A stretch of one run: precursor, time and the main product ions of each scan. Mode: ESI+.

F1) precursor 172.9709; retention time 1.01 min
15 to 50%: 88.955 97.959 98.959 115.969 116.931 120.956 124.974 126.981 127.940 133.938 138.955 152.955 170.964
over 50%: 106.965 133.978 134.941 142.985 156.962

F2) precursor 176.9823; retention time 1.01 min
up to 15%: 126.967 128.951 138.930 150.967 152.946 157.966 166.952
15 to 50%: 101.953 120.953 134.941 138.953 156.965 158.971 168.964
over 50%: 122.950 140.960 174.975 176.981

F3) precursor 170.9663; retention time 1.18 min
up to 15%: 115.970 147.990
15 to 50%: 88.953 97.956 106.964 116.999 117.929 120.942 133.978 139.965 142.985 145.954 152.950 162.952 170.966
over 50%: 116.933 124.973 134.942

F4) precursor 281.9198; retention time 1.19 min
up to 15%: 187.926 190.892 239.930 252.941 265.913 270.947 278.926
15 to 50%: 105.950 185.900 203.920 208.938 212.933 216.919 227.882 231.931 245.900 246.902
over 50%: 263.904

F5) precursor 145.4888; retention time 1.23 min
15 to 50%: 97.957 97.987 99.957 106.963 111.007 115.968 116.968 117.059 120.945 124.976 125.971 132.975 132.998 134.943 134.976 138.950
over 50%: 133.978 142.986

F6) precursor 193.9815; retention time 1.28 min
15 to 50%: 107.951 133.952 134.942 138.961 143.088 143.949 146.975 152.955 153.952 156.982 158.973 170.976 172.948 173.000 174.973
over 50%: 122.948 140.959 176.981

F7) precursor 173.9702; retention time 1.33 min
up to 15%: 88.956 118.929 125.940 130.968 154.968 163.962
15 to 50%: 97.957 108.958 115.969 124.973 139.951 140.961 157.963 170.968
over 50%: 133.979 138.950 142.985 156.963

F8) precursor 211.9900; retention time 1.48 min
15 to 50%: 97.959 115.971 117.965 134.941 134.977 143.980 145.947 146.930 154.958 163.961 172.967 173.967 186.173
over 50%: 106.963 124.973 133.979 142.984 194.910

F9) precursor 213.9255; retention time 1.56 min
up to 15%: 88.953 112.991 143.989 148.946 161.910 172.969 194.903
15 to 50%: 97.959 106.963 116.935 124.974 142.982 152.952 160.911 160.941 170.963
over 50%: 115.970 133.980

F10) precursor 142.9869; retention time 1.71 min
up to 15%: 97.989 116.002 116.935 116.973 122.941 137.014
15 to 50%: 70.888 88.951 97.958 106.965 111.961 115.964 118.942 124.977 134.941 142.985
over 50%: 133.979

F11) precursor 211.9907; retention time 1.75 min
15 to 50%: 97.958 97.991 105.952 114.918 115.969 116.932 124.976 125.055 125.978 127.936 132.901 134.945 163.962 174.971 188.977
over 50%: 106.963 133.979 142.986

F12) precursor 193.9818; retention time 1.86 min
up to 15%: 113.941 139.975 141.957 152.954 156.962
15 to 50%: 116.938 117.957 132.966 138.959 142.922 148.975 154.986 158.970 159.978 186.939 188.972
over 50%: 134.945 176.979

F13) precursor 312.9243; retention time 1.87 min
15 to 50%: 134.040 135.048 172.025 180.985 204.877 207.884 217.863 224.899 225.090 235.246 249.937 256.881 262.907 276.906 278.906 290.881 310.902
over 50%: 294.921

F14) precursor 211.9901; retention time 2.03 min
15 to 50%: 97.001 97.959 106.963 107.981 116.932 117.933 124.926 124.972 134.941 144.982 152.098 152.951 159.126 163.960 199.934
over 50%: 115.969 133.979 142.984

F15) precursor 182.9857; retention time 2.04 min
up to 15%: 95.976 116.930 154.983
15 to 50%: 97.964 98.959 101.951 104.969 106.962 108.943 115.967 124.974 134.943 136.984 142.917 154.906 156.949
over 50%: 133.979 142.984

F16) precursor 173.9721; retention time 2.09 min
up to 15%: 106.966 125.989 135.973 155.953
15 to 50%: 97.959 113.945 136.949 139.949 142.984 143.992 151.995 157.957 171.957 172.051
over 50%: 124.973 133.980 138.953 156.963

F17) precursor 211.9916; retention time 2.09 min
15 to 50%: 97.960 110.049 115.968 124.974 133.980 134.940 134.983 138.954 141.943 152.953 156.966 163.958 168.925 170.962 174.972 186.932
over 50%: 106.962 142.985

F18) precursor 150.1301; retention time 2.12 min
up to 15%: 104.011 108.082 116.930 117.079 121.085 122.020 136.107
15 to 50%: 120.082 134.097 150.129
over 50%: 135.105

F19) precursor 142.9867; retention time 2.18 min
up to 15%: 97.993 120.937 121.967 131.958 136.093 136.940
15 to 50%: 88.952 97.960 99.050 106.961 115.968 116.002 116.933 124.980 134.941 134.980 142.987
over 50%: 133.979

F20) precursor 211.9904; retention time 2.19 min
15 to 50%: 97.957 98.955 106.964 125.972 134.942 134.974 135.977 140.980 143.985 148.900 154.961 158.973 170.954 171.964
over 50%: 115.969 124.976 133.980 142.986

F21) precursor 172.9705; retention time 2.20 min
15 to 50%: 106.961 116.933 120.926 124.975 125.951 134.991 137.950 145.952 154.950 163.965
over 50%: 115.967 133.980 134.941 138.952 142.984 152.952 156.962 170.962

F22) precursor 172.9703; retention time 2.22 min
15 to 50%: 88.951 97.956 124.975 135.944 152.953 154.955 163.965 166.957 170.963
over 50%: 106.963 115.968 116.930 116.971 133.979 134.940 138.952 142.982 156.964

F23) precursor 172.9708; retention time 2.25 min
up to 15%: 117.003 136.945
15 to 50%: 89.952 97.959 98.957 116.932 124.973 133.979 135.943 138.953 143.984 151.990 152.955 170.965
over 50%: 115.969 134.942 142.986 156.963

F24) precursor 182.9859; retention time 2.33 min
15 to 50%: 88.956 97.958 98.963 102.932 106.962 116.932 121.040 123.985 124.975 128.962 134.941 136.974 141.950 142.983 148.970 152.960 154.987
over 50%: 133.979

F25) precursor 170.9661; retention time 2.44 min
15 to 50%: 88.954 106.962 122.963 124.973 127.942 131.013 132.938 133.005 133.980 134.983 135.943 136.947 138.957 142.987 170.965
over 50%: 116.931 134.943 152.952

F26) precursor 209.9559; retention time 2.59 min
15 to 50%: 97.957 98.955 106.964 116.929 120.939 124.973 134.942 136.944 144.908 155.953 163.959 168.924 179.953 184.942 194.918
over 50%: 115.970 133.981 142.983

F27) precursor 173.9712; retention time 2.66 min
15 to 50%: 97.958 99.955 100.955 115.967 122.947 136.943 141.949 153.967 154.952 157.962 163.960
over 50%: 106.961 124.974 133.981 134.975 138.952 142.986 156.961

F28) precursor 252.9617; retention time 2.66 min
15 to 50%: 101.951 133.973 149.912 156.979 158.929 163.960 168.925 180.937 183.902 185.899 193.898 216.944 218.942 230.929 234.947
over 50%: 198.925 200.925 236.948

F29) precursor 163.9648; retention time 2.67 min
15 to 50%: 88.952 97.957 97.989 104.007 115.970 116.934 116.971 118.942 124.975 132.970 133.954 134.042 134.942 134.973 136.945 142.985 156.964
over 50%: 133.979

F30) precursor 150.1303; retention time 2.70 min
up to 15%: 97.989 104.062 107.071 124.011 124.071 132.045 133.090 134.944 135.159
15 to 50%: 120.083 136.109 148.112
over 50%: 134.097 135.105

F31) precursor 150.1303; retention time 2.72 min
up to 15%: 69.081 87.908 95.074 106.067 107.082 108.877 115.055 116.928 117.053 134.940 138.100 142.936 148.114
15 to 50%: 118.065 120.081 134.098 150.131
over 50%: 135.105

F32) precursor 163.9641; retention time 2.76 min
15 to 50%: 97.959 98.963 106.960 115.970 116.931 118.936 124.016 124.976 128.046 134.984 137.887 143.985 152.955 155.978 156.083 163.964
over 50%: 133.981 142.986

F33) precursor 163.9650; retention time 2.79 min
up to 15%: 108.962 116.002 120.947 159.038
15 to 50%: 100.937 106.965 115.966 118.936 123.951 130.963 139.979 142.986 144.829 146.103 147.000 149.121 152.950
over 50%: 133.979

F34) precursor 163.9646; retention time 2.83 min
15 to 50%: 88.956 97.957 100.987 106.968 107.965 115.971 118.069 119.007 128.964 134.956 134.976 136.949 141.955 142.981 153.949 163.961
over 50%: 124.974 133.980

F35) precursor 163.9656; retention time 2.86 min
up to 15%: 88.951 125.971
15 to 50%: 97.991 98.983 106.964 107.963 111.012 115.968 116.930 116.968 134.945 136.942 144.047 151.988 152.950
over 50%: 124.974 133.980 142.986

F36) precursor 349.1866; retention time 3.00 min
up to 15%: 260.852 318.935 324.404
15 to 50%: 136.065 187.089 225.879 226.933 230.932 242.899 248.982 251.914 267.978 274.873 281.896 290.909 302.162 326.224
over 50%: 349.183

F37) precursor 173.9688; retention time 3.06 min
15 to 50%: 89.954 98.993 106.964 110.009 114.914 115.969 120.963 124.974 128.958 138.954 143.002 146.027 153.963 154.955 157.092 172.103
over 50%: 133.979 156.962

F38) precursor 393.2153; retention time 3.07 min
up to 15%: 155.013 205.010 231.928 258.875 258.914 265.864 272.016 274.124 276.889 294.907 301.875 302.318 317.221 360.135 368.224
15 to 50%: 149.024 312.914
over 50%: 393.210

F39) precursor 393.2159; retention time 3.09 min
over 50%: 128.960 147.082 149.027 185.034 202.956 205.099 232.086 242.986 285.913 312.915 318.893 319.839 330.881 330.928 334.883 347.876 358.423 372.891

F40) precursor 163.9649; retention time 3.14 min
up to 15%: 97.959 98.997 106.966 124.997 126.970 136.942 138.952 153.967 157.037 161.953 163.967
15 to 50%: 88.952 115.969 124.974 134.980 135.104
over 50%: 133.980 142.984

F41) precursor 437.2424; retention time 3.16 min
up to 15%: 101.951 128.048 132.075 255.111 283.998 309.383 316.948 347.126 349.366 354.177 354.930 373.359 389.371 389.870 394.663 404.020 404.933
over 50%: 437.238

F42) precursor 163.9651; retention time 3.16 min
15 to 50%: 97.960 106.965 115.969 122.945 124.975 126.949 126.972 127.938 134.942 134.981 135.980 136.946 143.948 144.961 145.952 163.965
over 50%: 133.979 142.985

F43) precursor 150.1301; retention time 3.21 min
up to 15%: 93.086 100.955 103.055 103.954 104.011 106.066 117.057 118.067 119.077 122.095 126.972 134.060 134.940
15 to 50%: 120.081 136.107 150.127
over 50%: 134.096 135.104

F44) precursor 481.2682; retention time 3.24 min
up to 15%: 186.086 229.127 230.149 281.004 313.204 322.850 331.837 359.252 438.342 479.233
15 to 50%: 281.031 296.231 319.188 331.812 346.375 479.294 479.333
over 50%: 481.262

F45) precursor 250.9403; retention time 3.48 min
15 to 50%: 115.957 126.967 128.017 146.916 158.928 160.924 180.907 183.947 184.991 189.939 190.942 193.070 201.894 212.926 216.943 222.913 250.939
over 50%: 234.950

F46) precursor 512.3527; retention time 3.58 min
up to 15%: 144.126 240.186 307.098 337.377 348.116 439.710 446.303
15 to 50%: 116.072 143.118 199.175 200.194 213.156 227.176 229.154 285.202 330.985
over 50%: 171.113 284.198

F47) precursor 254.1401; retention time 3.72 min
15 to 50%: 117.959 141.036 167.921 183.926 190.958 192.941 198.004 198.931 200.925 216.925 216.946 219.924 231.934 234.949 239.930 240.927
over 50%: 218.942 236.949

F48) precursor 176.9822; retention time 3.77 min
up to 15%: 115.964 121.952 135.007 141.963 157.960 159.963 164.041
15 to 50%: 100.941 120.939 138.956 150.957 156.964 156.967
over 50%: 122.948 140.960 158.970 174.972 176.980

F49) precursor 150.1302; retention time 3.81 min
up to 15%: 91.054 92.048 93.070 95.088 97.964 97.987 105.057 107.074 107.088 116.932 117.047 121.086 134.998 141.022
15 to 50%: 120.081 134.097 136.108
over 50%: 135.104

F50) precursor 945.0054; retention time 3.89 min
15 to 50%: 319.152 548.157 664.712 704.132 756.672 811.583 818.492 932.943
over 50%: 129.059 561.224 693.216 758.671 821.638 926.026 937.757

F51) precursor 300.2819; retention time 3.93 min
15 to 50%: 105.956 121.099 135.088 171.127 216.886 218.894 222.915 235.180 244.863 259.985 260.906 261.923 263.732 264.234 264.905 269.923 278.896
over 50%: 140.143

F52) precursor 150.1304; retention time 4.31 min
up to 15%: 106.073 107.076 118.030 121.086 121.959 124.078 125.940 132.966 133.085 136.106 137.007 137.108 137.157 148.116 150.127
15 to 50%: 120.082 134.097
over 50%: 135.104

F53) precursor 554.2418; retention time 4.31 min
up to 15%: 260.056
15 to 50%: 123.124 128.012 184.069 204.185 241.164 249.182 278.176 278.198 351.218 353.211 364.216 376.662 411.839 447.885 451.253 500.262
over 50%: 277.180

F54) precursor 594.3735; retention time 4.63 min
up to 15%: 110.068 231.101 346.882 468.851 482.852 485.826 508.441 560.358 576.270 578.364
15 to 50%: 104.108 132.103 390.837 558.344 559.353 577.362
over 50%: 576.356 594.368

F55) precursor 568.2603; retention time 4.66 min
up to 15%: 145.107 163.110 173.020 181.087 203.176 276.191 279.185 308.908 335.090 352.222 390.908 566.367
15 to 50%: 249.187 278.183 383.243 566.285
over 50%: 277.182 351.216

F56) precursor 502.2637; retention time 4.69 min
over 50%: 135.125 203.143 256.179 308.010 328.034 341.189 342.175 357.369 360.835 376.841 379.876 383.188 387.191 416.854 419.777 428.857 462.847 486.249

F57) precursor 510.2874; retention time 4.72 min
up to 15%: 255.064 263.062 289.133 381.094 390.208 391.337 397.213 433.804 445.081 453.950 454.234 456.254 457.256 459.547 460.499
15 to 50%: 474.257 504.257
over 50%: 510.284

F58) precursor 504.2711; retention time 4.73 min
up to 15%: 98.060 121.064 143.022 143.079 145.066 179.049 188.038 215.152 217.059 238.177 343.211 346.430 378.836 390.853 400.094
15 to 50%: 486.252 502.461
over 50%: 504.267

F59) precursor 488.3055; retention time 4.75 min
up to 15%: 149.053 177.095 243.936 253.103 280.878 294.002 319.949 342.836 359.350 368.882 409.991 410.390 413.272 415.255 433.191 452.275 471.292
over 50%: 488.302

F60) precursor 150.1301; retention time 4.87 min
up to 15%: 104.050 106.065 107.069 115.050 119.075 121.085 122.096 134.946 135.943 138.091 148.114
15 to 50%: 120.081 134.097 136.109 150.127
over 50%: 135.104

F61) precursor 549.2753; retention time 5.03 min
over 50%: 115.966 184.080 185.041 193.087 214.910 303.194 315.932 333.107 357.105 358.118 419.226 420.825 451.401 452.844 471.717 489.839 505.327 547.252

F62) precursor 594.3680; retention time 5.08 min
up to 15%: 104.109 127.030 133.104 346.178 388.241 389.206 416.234 454.845 499.813 509.411 532.834 537.770 552.205
15 to 50%: 132.104 388.896 409.234 576.363
over 50%: 594.364

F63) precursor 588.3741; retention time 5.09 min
up to 15%: 165.101 219.137 275.923 336.873 370.922 421.294 492.816 503.262 553.749
15 to 50%: 115.051 188.103 372.126 379.879 426.506 485.256 526.837 551.214
over 50%: 184.074

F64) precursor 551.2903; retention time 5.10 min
up to 15%: 115.966 184.069 234.042 259.078 275.124 329.145 375.971 400.803 401.851 413.844 415.185 466.841 496.229
15 to 50%: 104.108 282.120 548.254
over 50%: 549.268 551.285

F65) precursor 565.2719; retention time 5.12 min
up to 15%: 184.037 194.001 215.102 297.095 430.833 440.156 440.207 444.166 460.828 462.324 479.203 512.776 512.817 533.275 544.269 549.276 565.268
over 50%: 439.161

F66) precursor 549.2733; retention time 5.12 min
up to 15%: 104.110 202.063 350.897 381.836 388.205 395.133 396.848 412.339 426.798 431.916 443.168 452.848 463.832 468.851 498.483
15 to 50%: 387.214 547.252
over 50%: 549.269

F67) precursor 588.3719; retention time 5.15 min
15 to 50%: 104.106 185.076 203.111 222.093 258.105 324.361 368.870 373.271 385.282 405.305 406.311 427.781 431.093 453.831 480.384 570.343 588.374
over 50%: 184.073

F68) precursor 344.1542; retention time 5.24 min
up to 15%: 203.020 307.161
15 to 50%: 91.052 107.082 131.002 147.030 153.035 158.995 170.998 191.035 229.062 237.062 289.143 293.058 311.066
over 50%: 156.037 228.058 263.121

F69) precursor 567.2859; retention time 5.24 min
up to 15%: 184.026 278.893
15 to 50%: 185.038 201.040 245.068 253.099 312.109 334.944 359.112 359.138 417.186 428.975 443.167 549.280 565.263
over 50%: 358.124 441.171 442.172

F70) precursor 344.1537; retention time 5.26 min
15 to 50%: 97.028 110.078 127.039 131.001 147.031 157.068 158.995 190.090 201.091 219.047 261.032 293.055 320.822 330.388 344.156
over 50%: 156.035 228.056 263.122

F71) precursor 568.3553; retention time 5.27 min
up to 15%: 104.107 117.068 132.101 158.046 217.042 275.067 294.118 306.154 331.101 348.998 442.169 442.311 565.272 566.271
15 to 50%: 334.939 443.248
over 50%: 316.930 442.244

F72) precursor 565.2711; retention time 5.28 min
up to 15%: 104.112 132.100 158.051 189.060 255.082 259.084 331.106 358.120 377.103 387.131 409.999 413.234 415.153 441.230 442.177 443.245 522.297
over 50%: 442.245

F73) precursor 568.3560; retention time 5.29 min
up to 15%: 306.171 334.939 359.129 361.199 424.491 443.306 505.802 549.289
15 to 50%: 104.107 132.102 316.930 331.103 389.141 443.242 444.262 550.276 551.340
over 50%: 442.244

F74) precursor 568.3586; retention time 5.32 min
15 to 50%: 104.108 132.101 145.104 265.041 266.901 285.049 306.199 307.159 331.087 393.205 417.988 424.856 439.326 442.255 443.268 459.338
over 50%: 306.155 361.206

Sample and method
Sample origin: Acropora yongei
MS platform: maXis
Preparation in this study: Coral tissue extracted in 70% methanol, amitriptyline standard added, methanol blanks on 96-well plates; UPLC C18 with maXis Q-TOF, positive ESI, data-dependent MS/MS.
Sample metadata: material: coral tissue extract; extract: 70% methanol; method: C18 UPLC, positive ESI, maXis Q-TOF
Project: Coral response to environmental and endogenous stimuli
